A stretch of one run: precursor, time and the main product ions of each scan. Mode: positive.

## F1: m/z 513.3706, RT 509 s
vs, 50-100%	257.247
s, 20-50%	258.257 513.373 347.286 429.285 214.159 199.081 261.255 103.078 359.268 129.093 226.947 355.258 213.138 300.191 511.486
m, 5-20%	448.301 128.951 255.153 369.239 387.268 503.363 430.292 488.317 286.276 301.199 349.273 428.318

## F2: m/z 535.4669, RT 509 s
vs, 50-100%	279.227
s, 20-50%	532.351 280.236 532.848 533.354
m, 5-20%	252.107 533.521 234.115 533.860 533.302 97.101 259.114 533.034 532.438 281.134 281.231 424.242 465.346 465.373 470.814 532.181 240.060 326.240 278.208 300.287 423.242 465.200 466.372

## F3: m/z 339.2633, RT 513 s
vs, 50-100%	339.262
s, 20-50%	163.146 274.196 207.928 280.197 241.048 323.797 271.166 268.260 235.036
m, 5-20%	273.120 321.313 337.114 273.172

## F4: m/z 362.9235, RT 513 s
vs, 50-100%	226.952 158.965
s, 20-50%	94.942 330.214 227.950 360.326 361.225 227.929 248.186
m, 5-20%	215.980 304.264 158.901 159.177 157.999 159.084

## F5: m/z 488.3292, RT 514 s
vs, 50-100%	488.332
m, 5-20%	216.912 200.956 421.202 415.259 421.100 366.906 477.323 486.305 485.349 421.341 485.381 485.309 486.362

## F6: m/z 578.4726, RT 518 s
vs, 50-100%	578.474
s, 20-50%	576.039 550.767 201.188
m, 5-20%	575.404 576.771 575.710 575.470 339.864 562.969 360.318 441.338 305.251 576.510 308.860 226.941 514.341 535.010 576.469 197.216 513.362 211.025 575.366 425.141

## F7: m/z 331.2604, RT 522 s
vs, 50-100%	331.260
m, 5-20%	172.055 289.149 277.130 293.266 293.242 83.866 312.318 134.068
w, 0-5%	329.234

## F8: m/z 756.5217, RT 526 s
vs, 50-100%	756.523
m, 5-20%	226.950 468.976 687.408 754.249 741.268 754.771 624.568 754.041 684.473 731.143 619.411 484.332 617.847 753.492 753.675 754.611 263.121 620.586 754.987 621.930 754.823 680.646 690.564 747.774 495.344 754.543

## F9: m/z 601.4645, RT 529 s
vs, 50-100%	601.466
m, 5-20%	576.022 599.615 575.685 363.103 578.066 431.909 598.236 566.884 158.964 476.293 90.979 226.941 362.915 476.480 599.536 599.922 555.719 561.359 361.274 465.367 455.447 362.938 498.885 558.509 404.181 599.376 534.374

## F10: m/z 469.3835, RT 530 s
vs, 50-100%	469.387
m, 5-20%	401.759 465.345 467.230 399.099 466.367 466.540 467.348
w, 0-5%	422.403

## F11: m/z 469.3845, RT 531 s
vs, 50-100%	469.387
m, 5-20%	450.415 226.950 337.180 334.077 467.108 399.223 467.357 135.045 466.570 466.370 405.911
w, 0-5%	390.962

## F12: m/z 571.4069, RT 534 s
vs, 50-100%	164.920 214.153 202.902 372.246 568.336 272.183 115.118 243.177 109.063 272.219 301.192 259.028 569.342 273.702 307.243 309.049 248.192 263.244 285.153 527.235 186.137 185.128 348.278 443.297 557.363 417.290 301.714 514.345

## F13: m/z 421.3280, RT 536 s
vs, 50-100%	421.327
s, 20-50%	419.341
m, 5-20%	158.960 221.111 419.255 226.947 369.770 408.208 413.747 415.409
w, 0-5%	223.905

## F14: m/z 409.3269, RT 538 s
vs, 50-100%	409.332
s, 20-50%	250.174 253.066 371.145 407.368 330.181 390.046 392.830 407.219 406.336 395.220
m, 5-20%	236.900

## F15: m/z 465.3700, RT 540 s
vs, 50-100%	465.365
m, 5-20%	463.356 230.904 402.745 247.129 367.107 397.296 427.342 227.955 426.285 443.270 290.942 429.682 207.957 226.950 463.299 316.355 426.322 462.357 327.154 437.190
w, 0-5%	212.850 255.834

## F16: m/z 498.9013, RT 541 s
vs, 50-100%	226.951 362.927
s, 20-50%	294.924 497.366 496.780 227.971
m, 5-20%	158.962 364.953 363.213 384.925 331.224 431.343 430.914 204.171 296.948 496.457 313.233 497.313 478.450 271.330 455.370 292.915 384.293 397.161 435.183 297.212 421.320 495.867

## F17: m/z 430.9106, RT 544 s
vs, 50-100%	226.951
m, 5-20%	429.325 415.271 158.965 362.934 294.938 227.959 149.067 428.219 184.879 387.315 133.035 131.150 134.929 361.323 412.219
w, 0-5%	229.844

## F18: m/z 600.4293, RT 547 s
vs, 50-100%	185.132 290.241 173.156 331.210 289.247 272.193 291.211 348.278 371.238 186.135 214.155 138.181 231.200 206.130 569.362
s, 20-50%	294.947 536.392 243.176 115.114 244.161 347.284 301.220 329.222 330.733 362.920 142.938 311.208 463.121

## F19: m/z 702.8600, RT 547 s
vs, 50-100%	430.917 226.952
s, 20-50%	362.924 498.902 566.887 432.916 431.912
m, 5-20%	296.952 699.016 701.175 498.335 160.909 679.620 700.432 432.879 125.925 363.927 393.347 679.122 155.065 334.274 208.066 567.033 568.878 158.966 333.078 682.789 700.728

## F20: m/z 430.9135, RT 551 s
vs, 50-100%	226.952
s, 20-50%	362.931 158.966
m, 5-20%	226.792 320.850 375.315 429.341 233.154 410.423 227.962 366.122 228.952 220.843 289.160 428.371 390.129 428.278 372.290 238.979 228.284 428.364 383.810 369.205

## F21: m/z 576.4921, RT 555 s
vs, 50-100%	576.495
s, 20-50%	573.397 206.948
m, 5-20%	354.902 322.370 560.840 574.377 164.915 485.327 539.951 440.853 318.699 535.332 284.914 574.535 134.874 510.413 523.175 573.510 505.388 573.216 371.292 572.895 319.852 507.252 542.345 574.578 573.449

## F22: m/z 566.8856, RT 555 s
vs, 50-100%	362.927 430.912
s, 20-50%	226.951 294.938 158.965
m, 5-20%	290.844 299.099 455.294 275.083 527.308 542.646 296.934 156.947 363.973 220.065 565.360 529.504 314.259 564.443 227.956 473.323 97.913 255.236 530.498 534.471 565.242 363.929 439.354

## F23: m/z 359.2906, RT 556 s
vs, 50-100%	226.945 359.286
s, 20-50%	158.965 357.211 340.246
m, 5-20%	357.159 291.143

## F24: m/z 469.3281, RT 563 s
vs, 50-100%	469.327
s, 20-50%	128.958 466.377 388.954 466.527 428.129 467.293 466.319
m, 5-20%	185.150 226.947 430.331 467.551 401.281 351.393 467.254 467.374 340.260 425.358 123.084 216.923 330.178 267.915 459.725

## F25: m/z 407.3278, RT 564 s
vs, 50-100%	407.327
m, 5-20%	226.943 405.229 281.244 372.297 303.781 404.236 154.842 405.197 320.866 225.014 402.330 405.161 345.797 287.277
w, 0-5%	311.028

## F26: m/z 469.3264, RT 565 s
vs, 50-100%	469.328
s, 20-50%	466.371
m, 5-20%	455.845 158.133 284.209 466.810 132.989 265.966 200.953 208.793 264.929 467.369 446.869 463.012 467.290 467.331 467.542 466.170 226.950 466.516 466.436 261.258 270.314 371.042 329.732 252.885
w, 0-5%	461.985 464.675

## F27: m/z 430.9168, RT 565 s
vs, 50-100%	226.951
s, 20-50%	158.965
m, 5-20%	429.329 89.021 249.180 226.755 229.949 296.989 429.289 429.385 411.435 227.955 362.928 128.170 294.953 232.989 410.442
w, 0-5%	149.894 331.933 363.418 428.227 122.009 362.981 226.998 230.209 428.326

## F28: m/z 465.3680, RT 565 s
vs, 50-100%	465.369
s, 20-50%	226.952 143.070 463.344 90.977
m, 5-20%	259.088 463.278 439.148 450.824 379.287 394.436 182.979 327.229 246.970 386.398 427.363 455.743 428.071

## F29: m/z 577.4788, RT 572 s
vs, 50-100%	577.480
s, 20-50%	574.888 544.860 575.355 308.881 430.906
m, 5-20%	575.454 162.943 261.117 303.948 362.914 575.963 327.226 515.415 531.695 575.413 574.335 574.453 242.927 450.745 521.270 548.807 575.484 196.786 370.077 571.805

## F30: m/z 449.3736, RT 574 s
vs, 50-100%	449.371
m, 5-20%	447.379 411.319 242.927 350.845 311.953 403.685 235.133 447.291 399.091 399.354 447.350 439.083 385.308 368.827 381.301 447.259 316.115 226.950 259.021 350.802 383.291 329.903 370.816
w, 0-5%	441.275

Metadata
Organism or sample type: Homo sapiens
MS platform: maXis
Preparation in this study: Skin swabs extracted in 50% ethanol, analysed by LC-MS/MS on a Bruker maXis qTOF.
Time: day 6
Material: facial skin swab
Dataset: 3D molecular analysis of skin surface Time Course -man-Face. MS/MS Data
